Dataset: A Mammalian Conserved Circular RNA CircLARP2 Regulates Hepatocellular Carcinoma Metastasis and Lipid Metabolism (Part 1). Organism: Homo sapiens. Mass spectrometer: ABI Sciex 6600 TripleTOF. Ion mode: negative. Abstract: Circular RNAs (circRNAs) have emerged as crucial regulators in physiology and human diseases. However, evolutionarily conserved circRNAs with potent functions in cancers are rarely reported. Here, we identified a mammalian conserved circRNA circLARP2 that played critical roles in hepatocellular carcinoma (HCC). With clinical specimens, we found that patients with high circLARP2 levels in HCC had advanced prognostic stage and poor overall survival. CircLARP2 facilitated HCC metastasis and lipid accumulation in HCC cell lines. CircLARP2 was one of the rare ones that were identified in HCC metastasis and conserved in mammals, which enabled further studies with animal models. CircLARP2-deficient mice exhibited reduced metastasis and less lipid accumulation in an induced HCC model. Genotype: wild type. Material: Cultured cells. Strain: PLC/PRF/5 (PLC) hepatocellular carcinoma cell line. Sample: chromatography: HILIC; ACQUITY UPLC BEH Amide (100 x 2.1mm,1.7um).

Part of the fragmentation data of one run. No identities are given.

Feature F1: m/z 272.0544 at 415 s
{78.960, 999} {96.969, 72} {171.004, 465}

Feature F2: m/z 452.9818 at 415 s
{85.032, 43} {86.023, 43} {99.057, 43} {99.926, 43} {100.001, 43}
{114.002, 43} {129.998, 43} {132.901, 43} {133.042, 43} {143.046, 128}
{155.028, 213} {175.009, 85} {177.028, 85} {177.043, 128} {181.002, 171}
{192.973, 85} {199.016, 999} {207.955, 85} {226.958, 85} {230.981, 85}
{231.002, 85} {269.961, 85}

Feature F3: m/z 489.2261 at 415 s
{100.037, 250} {177.036, 250} {199.016, 500} {299.076, 250} {368.074, 250}
{391.012, 250} {415.189, 999} {416.200, 500} {427.182, 250} {445.176, 500}
{445.209, 999} {471.218, 500}

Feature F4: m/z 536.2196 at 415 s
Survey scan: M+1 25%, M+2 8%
{118.050, 76} {131.046, 151} {175.072, 76} {211.039, 377} {219.098, 76}
{228.060, 259} {228.071, 189} {245.083, 113} {253.098, 76} {271.112, 76}
{272.085, 151} {289.110, 76} {311.102, 76} {328.119, 725} {358.141, 151}
{372.148, 749} {391.140, 113} {416.177, 373} {435.171, 113} {448.173, 585}
{492.188, 853} {536.212, 999}

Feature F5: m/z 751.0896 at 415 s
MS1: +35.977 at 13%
{177.034, 203} {211.039, 50} {228.058, 25} {328.124, 50} {352.993, 25}
{353.056, 999} {354.060, 25} {372.145, 100} {373.155, 50} {375.043, 124}
{416.172, 25} {448.158, 25} {448.179, 25} {492.194, 50} {493.186, 25}
{536.228, 75} {537.228, 25} {575.058, 25}

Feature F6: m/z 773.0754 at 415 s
{143.048, 11} {177.039, 22} {199.016, 22} {230.998, 22} {272.085, 11}
{353.056, 44} {373.842, 11} {375.041, 999} {376.040, 56} {376.056, 11}
{483.251, 11} {492.188, 22} {492.203, 11} {536.205, 22} {597.052, 22}
{729.133, 11} {743.346, 22} {743.377, 22} {755.382, 11}

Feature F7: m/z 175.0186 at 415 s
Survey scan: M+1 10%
{59.013, 999} {78.953, 333} {88.043, 333} {132.978, 333}

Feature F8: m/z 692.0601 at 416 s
{375.005, 74} {375.038, 999} {376.037, 74} {516.043, 222} {544.197, 74}
{590.997, 74} {610.049, 148} {610.087, 148} {692.058, 802}

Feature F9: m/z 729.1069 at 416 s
{133.040, 44} {199.012, 44} {375.046, 999} {376.032, 88} {376.056, 44}
{574.061, 44} {610.059, 44} {692.058, 88} {729.118, 44}

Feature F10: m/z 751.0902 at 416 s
{175.011, 30} {177.030, 626} {230.987, 30} {353.056, 999} {354.055, 61}
{375.043, 175} {631.074, 30} {692.039, 30}

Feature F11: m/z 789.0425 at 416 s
{177.034, 214} {199.014, 53} {316.096, 53} {353.040, 53} {353.059, 337}
{373.855, 53} {375.038, 999} {376.024, 53} {391.012, 107} {391.137, 107}
{728.985, 53} {789.050, 53}

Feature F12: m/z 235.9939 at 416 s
{42.002, 170} {59.011, 85} {65.995, 85} {71.013, 170} {72.007, 85}
{80.038, 254} {81.048, 85} {89.022, 85} {93.048, 170} {108.058, 85}
{110.074, 999} {119.976, 85} {127.048, 85} {136.045, 85} {137.039, 254}
{137.985, 170} {154.062, 424}

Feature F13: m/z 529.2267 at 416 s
{59.011, 65} {115.000, 130} {132.031, 130} {134.039, 65} {146.036, 65}
{160.063, 65} {172.064, 65} {187.077, 65} {187.095, 65} {199.014, 65}
{214.085, 65} {284.154, 65} {307.117, 130} {370.175, 65} {395.193, 130}
{413.213, 416} {414.185, 324} {485.232, 324} {485.251, 130} {485.270, 130}
{511.253, 130} {529.220, 999}

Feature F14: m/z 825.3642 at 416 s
{321.127, 27} {375.035, 27} {414.196, 27} {455.214, 27} {485.220, 27}
{485.248, 27} {529.220, 80} {529.255, 27} {560.267, 27} {604.273, 133}
{781.309, 53} {781.340, 53} {781.372, 53} {781.450, 27} {825.364, 999}

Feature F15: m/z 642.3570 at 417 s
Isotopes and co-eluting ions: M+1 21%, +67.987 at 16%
{78.955, 29} {113.030, 15} {225.093, 15} {259.009, 15} {329.151, 29}
{329.163, 15} {337.039, 15} {375.035, 15} {380.081, 15} {398.993, 15}
{400.257, 15} {401.039, 15} {538.234, 15} {553.285, 15} {553.311, 15}
{583.030, 15} {598.350, 15} {608.318, 15} {612.341, 15} {613.291, 15}
{625.319, 58} {642.360, 999}

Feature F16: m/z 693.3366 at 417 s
{154.065, 8} {160.009, 8} {288.129, 8} {375.038, 31} {376.034, 16}
{377.046, 16} {463.947, 8} {472.142, 8} {517.039, 8} {518.030, 8}
{521.987, 8} {539.219, 8} {549.079, 8} {551.029, 8} {573.280, 8}
{594.007, 8} {603.127, 8} {633.006, 16} {642.356, 31} {648.264, 46}
{691.130, 16} {693.329, 999}

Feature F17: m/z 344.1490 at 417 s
{59.014, 159} {78.958, 159} {88.044, 318} {96.970, 318} {102.051, 159}
{113.030, 159} {113.038, 159} {127.092, 159} {128.036, 999} {128.047, 159}
{146.045, 159} {153.064, 318} {154.060, 318} {155.043, 159} {167.051, 159}
{168.026, 159} {171.076, 477} {176.040, 159} {188.020, 159} {199.101, 159}
{202.040, 159} {256.124, 477}

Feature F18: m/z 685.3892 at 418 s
{133.012, 13} {171.002, 13} {272.040, 13} {272.059, 13} {307.109, 13}
{375.035, 13} {383.240, 26} {385.206, 13} {415.217, 13} {465.167, 13}
{565.303, 13} {596.337, 39} {625.308, 13} {641.312, 13} {641.359, 13}
{649.340, 26} {655.362, 110} {656.388, 13} {667.363, 39} {667.388, 26}
{683.232, 13} {685.386, 999}

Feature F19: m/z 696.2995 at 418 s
{88.037, 18} {100.037, 18} {114.018, 72} {119.042, 18} {160.063, 18}
{254.116, 72} {346.047, 18} {376.039, 18} {429.039, 18} {475.200, 537}
{476.208, 54} {576.008, 18} {576.068, 18} {636.071, 18} {641.337, 18}
{654.269, 18} {655.391, 36} {664.086, 18} {664.136, 36} {685.342, 54}
{685.397, 90} {696.292, 999}

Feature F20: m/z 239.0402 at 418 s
{41.997, 110} {59.016, 329} {61.991, 548} {72.992, 110} {74.991, 110}
{78.959, 329} {87.012, 219} {93.047, 548} {109.038, 110} {110.074, 329}
{137.039, 219} {148.954, 110} {150.009, 110} {154.060, 999} {223.033, 110}

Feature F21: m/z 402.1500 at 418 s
{78.955, 201} {88.041, 101} {96.962, 101} {100.043, 101} {110.069, 302}
{119.036, 201} {154.061, 402} {163.086, 101} {181.104, 101} {196.071, 101}
{225.094, 999} {249.048, 101} {300.051, 101} {342.051, 101} {372.169, 101}
{384.132, 101}

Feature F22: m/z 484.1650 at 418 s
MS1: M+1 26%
{59.012, 55} {86.021, 109} {100.040, 109} {101.020, 109} {101.032, 109}
{119.023, 55} {119.032, 55} {132.055, 55} {137.035, 55} {154.065, 999}
{155.062, 55} {176.046, 55} {193.069, 55} {225.101, 218} {235.077, 109}
{307.114, 335} {329.087, 218} {329.102, 273} {381.188, 109}

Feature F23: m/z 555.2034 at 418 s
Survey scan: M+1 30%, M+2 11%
{86.024, 37} {154.060, 75} {160.063, 37} {163.095, 37} {171.008, 37}
{207.085, 37} {225.101, 999} {247.091, 37} {280.015, 37} {284.870, 37}
{307.109, 149} {307.124, 37} {308.127, 37} {329.092, 112} {329.110, 37}
{473.031, 37} {535.987, 75}

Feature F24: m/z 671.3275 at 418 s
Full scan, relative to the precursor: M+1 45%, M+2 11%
{100.040, 27} {101.026, 27} {225.105, 109} {252.171, 54} {252.184, 27}
{307.104, 27} {321.116, 27} {406.241, 109} {407.233, 27} {407.253, 27}
{450.236, 136} {555.984, 27} {627.320, 54} {671.329, 999}

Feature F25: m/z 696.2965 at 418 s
{114.014, 131} {254.109, 394} {406.250, 131} {475.218, 999} {636.046, 131}
{664.075, 131} {671.318, 654} {672.301, 131} {694.091, 131}

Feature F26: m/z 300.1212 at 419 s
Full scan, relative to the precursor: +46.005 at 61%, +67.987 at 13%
{74.026, 666} {78.960, 999} {113.030, 333} {130.051, 666} {200.102, 666}
{224.019, 333}

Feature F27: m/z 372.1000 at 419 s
{59.014, 333} {113.039, 666} {130.062, 333} {154.053, 999} {154.058, 999}
{195.054, 333} {211.034, 333} {227.115, 333} {328.119, 333} {342.145, 333}

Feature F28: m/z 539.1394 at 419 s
{78.960, 500} {113.018, 250} {118.050, 250} {141.063, 250} {161.040, 250}
{170.995, 250} {171.019, 250} {247.098, 500} {258.037, 999} {280.013, 250}
{321.139, 250} {346.044, 250} {392.018, 250} {408.008, 250} {478.985, 250}
{479.046, 500}

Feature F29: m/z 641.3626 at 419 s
{95.978, 500} {384.981, 999} {563.031, 999}

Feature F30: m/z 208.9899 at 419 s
{78.957, 999}

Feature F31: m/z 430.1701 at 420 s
{134.047, 500} {145.094, 500} {166.088, 500} {198.094, 500} {202.107, 500}
{238.160, 500} {239.052, 500} {294.033, 500} {315.132, 999} {315.154, 500}
{395.190, 500} {430.167, 500}

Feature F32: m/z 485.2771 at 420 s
{154.067, 999} {160.070, 500} {177.030, 500} {195.052, 500} {221.063, 500}
{285.043, 500} {308.107, 500} {346.063, 500} {370.169, 999} {383.108, 500}
{455.199, 500} {455.250, 500}

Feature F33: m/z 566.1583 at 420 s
{61.988, 219} {113.035, 55} {131.044, 109} {154.067, 55} {167.045, 55}
{175.069, 55} {210.088, 164} {211.032, 273} {228.062, 273} {228.098, 109}
{258.037, 109} {272.082, 109} {272.103, 109} {311.094, 164} {328.116, 999}
{372.153, 537} {391.148, 109} {448.164, 373} {475.191, 109} {492.200, 556}
{493.182, 109} {493.210, 109}

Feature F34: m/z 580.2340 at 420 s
{89.026, 81} {101.023, 163} {119.036, 244} {142.051, 163} {161.049, 81}
{179.057, 999} {197.092, 244} {202.069, 81} {221.059, 81} {221.076, 244}
{251.072, 81} {258.033, 81} {272.059, 81} {272.089, 81} {281.084, 598}
{341.106, 871} {383.119, 661} {425.108, 163} {425.131, 244} {443.133, 244}
{492.194, 163} {580.235, 933}

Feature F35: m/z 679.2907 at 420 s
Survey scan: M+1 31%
{133.011, 15} {179.053, 30} {221.061, 30} {281.084, 15} {341.091, 15}
{341.101, 15} {383.097, 15} {383.125, 15} {402.145, 15} {409.013, 15}
{412.140, 15} {417.121, 15} {487.191, 15} {517.186, 15} {534.219, 15}
{547.220, 30} {555.998, 30} {556.028, 15} {591.222, 45} {591.246, 60}
{635.257, 223} {679.286, 999}

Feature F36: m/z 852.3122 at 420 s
{154.063, 123} {255.069, 61} {258.033, 61} {281.079, 61} {307.109, 999}
{308.105, 61} {341.093, 61} {341.109, 61} {383.108, 61} {425.122, 61}
{443.136, 61} {484.066, 61} {561.142, 61} {635.253, 61} {679.294, 123}
{809.188, 61} {852.300, 123}

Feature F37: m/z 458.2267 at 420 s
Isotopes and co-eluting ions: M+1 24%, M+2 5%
{97.041, 47} {98.022, 47} {111.055, 47} {114.056, 118} {115.054, 237}
{126.023, 47} {145.062, 999} {167.085, 47} {184.112, 47} {185.057, 47}
{196.105, 47} {197.086, 47} {239.156, 71} {242.151, 71} {283.151, 170}
{313.157, 187} {343.165, 71} {354.203, 118} {398.188, 71} {398.205, 94}
{428.205, 384} {440.203, 71}

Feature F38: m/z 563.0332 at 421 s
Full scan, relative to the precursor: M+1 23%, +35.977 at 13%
{78.959, 105} {99.050, 105} {113.036, 211} {127.049, 211} {127.057, 105}
{128.033, 211} {132.032, 211} {145.058, 891} {158.918, 211} {196.072, 211}
{225.048, 105} {242.079, 316} {255.075, 211} {271.089, 211} {300.046, 211}
{305.012, 211} {318.947, 211} {323.028, 211} {342.150, 775} {342.168, 211}
{384.981, 999} {402.986, 316}

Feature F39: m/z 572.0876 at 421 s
{134.042, 73} {158.929, 73} {161.042, 73} {181.051, 73} {225.042, 73}
{269.071, 219} {280.020, 364} {351.158, 73} {366.972, 73} {384.958, 73}
{384.983, 73} {402.997, 73} {408.155, 291} {441.032, 146} {453.172, 73}
{462.166, 73} {462.193, 73} {471.172, 73} {485.040, 146} {528.066, 392}
{563.028, 219} {572.086, 999}

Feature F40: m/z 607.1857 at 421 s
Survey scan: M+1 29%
{61.988, 999} {133.014, 31} {179.055, 92} {221.069, 31} {251.088, 31}
{281.076, 61} {281.091, 61} {341.101, 92} {342.109, 31} {383.105, 92}
{383.116, 92} {443.127, 31} {443.150, 31} {580.235, 31} {589.232, 61}
{607.185, 207}

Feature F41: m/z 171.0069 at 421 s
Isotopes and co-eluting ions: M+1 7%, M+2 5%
{78.959, 999}

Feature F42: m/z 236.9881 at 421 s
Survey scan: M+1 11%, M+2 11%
{42.003, 49} {43.001, 999} {116.930, 49} {120.977, 300} {127.052, 49}
{128.033, 97} {138.988, 243} {138.998, 49} {174.978, 49}

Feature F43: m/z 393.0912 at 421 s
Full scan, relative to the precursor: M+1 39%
{59.014, 500} {78.962, 250} {96.966, 250} {139.093, 999} {150.011, 250}
{152.038, 250} {171.002, 250} {181.063, 250} {207.041, 500} {217.066, 749}
{258.923, 250}

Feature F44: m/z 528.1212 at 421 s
{59.012, 97} {113.036, 97} {127.049, 97} {128.035, 292} {145.060, 790}
{152.995, 97} {153.008, 195} {154.057, 97} {171.004, 487} {196.076, 195}
{198.086, 195} {207.039, 97} {225.051, 97} {241.014, 97} {242.075, 292}
{258.033, 390} {269.071, 195} {280.027, 999} {300.047, 195} {342.130, 487}
{462.179, 195} {468.100, 292}

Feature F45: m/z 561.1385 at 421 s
{171.010, 354} {207.031, 71} {225.038, 71} {225.053, 529} {258.042, 354}
{269.027, 71} {269.076, 999} {270.088, 71} {352.014, 71} {359.989, 71}
{473.090, 212} {517.027, 71} {517.091, 71} {517.113, 283} {518.101, 71}
{561.133, 866}

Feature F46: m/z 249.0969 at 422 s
{74.029, 999} {84.035, 500} {128.035, 500} {130.046, 999} {143.072, 999}
{240.856, 500} {242.031, 500} {243.897, 999} {244.205, 500} {245.031, 500}

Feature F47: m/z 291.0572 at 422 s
{150.009, 999} {207.031, 999} {207.053, 999}

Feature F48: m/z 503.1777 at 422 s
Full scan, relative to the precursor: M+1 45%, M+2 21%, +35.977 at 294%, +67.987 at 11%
{74.022, 91} {96.010, 46} {104.034, 999} {113.038, 91} {127.051, 46}
{139.046, 91} {141.065, 46} {154.009, 91} {157.060, 137} {171.047, 137}
{179.055, 91} {180.060, 46} {196.070, 91} {201.057, 182} {214.079, 91}
{240.096, 46} {247.096, 46} {255.076, 228} {271.105, 91} {301.109, 137}
{301.128, 137} {323.092, 137}

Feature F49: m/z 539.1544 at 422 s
{78.956, 190} {113.026, 190} {118.052, 380} {128.032, 380} {154.060, 190}
{161.044, 190} {169.059, 190} {171.010, 570} {171.021, 190} {185.057, 570}
{185.094, 190} {195.052, 190} {203.053, 190} {225.051, 190} {229.074, 190}
{229.091, 380} {247.087, 999} {247.107, 190} {255.085, 380} {258.035, 380}
{280.008, 190} {421.152, 190}

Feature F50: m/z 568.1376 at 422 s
{128.033, 132} {143.046, 264} {171.008, 264} {175.015, 132} {179.046, 132}
{210.085, 132} {247.096, 264} {254.074, 264} {258.035, 132} {272.083, 396}
{304.061, 264} {306.069, 999} {306.084, 264} {338.038, 132} {539.057, 132}

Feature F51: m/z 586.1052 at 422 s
{119.036, 500} {185.842, 500} {272.083, 500} {294.019, 500} {294.033, 999}
{304.061, 999} {321.190, 500} {441.024, 500} {528.051, 500} {551.261, 500}
{586.102, 999}

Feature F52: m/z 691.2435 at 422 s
{146.047, 999} {269.057, 500} {421.157, 999} {421.166, 500} {422.167, 500}
{586.235, 500} {586.266, 500} {647.377, 500}

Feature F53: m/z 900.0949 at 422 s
{549.059, 200} {822.087, 200} {822.127, 999} {822.405, 400} {841.041, 200}
{900.096, 795}

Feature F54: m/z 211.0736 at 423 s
{62.959, 333} {78.960, 999} {81.043, 333} {88.039, 999} {96.965, 333}
{125.047, 333}

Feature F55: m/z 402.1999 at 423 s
{78.952, 500} {96.975, 500} {111.023, 500} {127.048, 500} {128.033, 500}
{144.053, 500} {145.055, 999} {145.065, 500} {154.063, 999} {163.045, 500}
{182.123, 500} {207.041, 999} {209.116, 500} {211.049, 500} {225.044, 999}
{226.114, 500} {254.080, 500} {255.076, 999} {255.087, 500} {286.179, 999}
{286.195, 500} {372.184, 999}

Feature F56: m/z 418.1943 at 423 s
{115.047, 109} {144.028, 109} {145.096, 109} {154.069, 219} {188.034, 109}
{202.111, 109} {207.033, 109} {225.044, 109} {255.078, 437} {286.174, 109}
{329.143, 109} {358.176, 999} {358.192, 219} {370.164, 109} {370.188, 109}
{384.185, 109} {388.169, 109} {388.188, 219}

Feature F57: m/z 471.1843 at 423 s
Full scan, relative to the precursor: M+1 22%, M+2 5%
{88.037, 13} {93.048, 13} {96.009, 39} {98.029, 13} {108.048, 13}
{113.033, 39} {123.058, 26} {128.036, 26} {137.037, 26} {154.065, 999}
{155.068, 39} {190.059, 151} {234.053, 73} {251.081, 346} {289.129, 26}
{289.139, 26} {334.112, 84} {351.137, 362} {358.176, 26} {381.161, 26}
{427.229, 52} {471.181, 143}

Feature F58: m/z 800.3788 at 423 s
{247.094, 36} {351.134, 36} {366.010, 71} {471.169, 36} {552.168, 71}
{552.182, 36} {671.319, 36} {672.040, 275} {756.340, 71} {800.375, 999}

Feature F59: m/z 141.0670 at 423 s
{59.016, 999}

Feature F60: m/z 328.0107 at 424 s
{42.000, 139} {59.016, 139} {64.954, 278} {74.006, 999} {78.959, 278}
{85.043, 139} {86.019, 139} {86.028, 417} {115.003, 139} {118.002, 278}
{124.001, 139} {143.046, 278} {151.983, 278} {154.056, 139} {175.015, 278}
{181.057, 278}
